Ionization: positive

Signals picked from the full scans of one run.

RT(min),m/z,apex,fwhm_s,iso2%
18.36,142.988,3.0e1,6,-
18.36,403.732,2.1e1,12,-
18.38,296.858,1.1e1,10,-
18.40,446.749,2.3e1,11,-
18.40,379.840,1.8e1,13,-
18.43,342.810,1.7e1,10,-
18.43,358.829,9.1e0,6,-
18.47,383.836,2.9e1,12,-
18.47,390.819,9.1e0,11,-
18.47,250.856,9.1e0,14,-
18.47,183.961,6.1e0,11,-
18.47,739.513,4.1e0,12,-
18.48,144.963,1.9e1,10,-
18.48,255.854,1.7e1,10,-
18.48,260.883,1.6e1,8,-
18.48,488.722,1.5e1,7,-
18.48,161.967,1.4e1,23,-
18.48,376.846,1.0e1,7,-
18.48,133.975,9.1e0,14,-
18.48,155.966,7.9e0,9,-
18.48,742.527,6.1e0,10,-
18.50,188.973,1.3e1,11,-
18.52,332.837,2.1e1,10,-
18.52,523.691,1.0e1,9,-
18.53,142.990,3.4e1,6,-
18.53,380.831,3.1e1,14,-
18.53,195.911,1.3e1,8,-
18.53,377.838,1.3e1,7,-
18.55,135.945,1.7e1,41,-
18.55,223.064,1.5e1,17,-
18.55,113.937,1.0e1,5,-
18.55,484.685,8.9e0,12,-
18.57,544.630,1.2e1,9,-
18.57,102.965,7.2e0,10,-
18.59,290.812,5.1e0,5,-
18.60,146.951,2.0e1,8,-
18.60,126.967,1.3e1,12,-
18.60,452.734,1.0e1,7,-
18.60,116.950,9.1e0,12,-
18.62,300.855,2.7e1,6,-
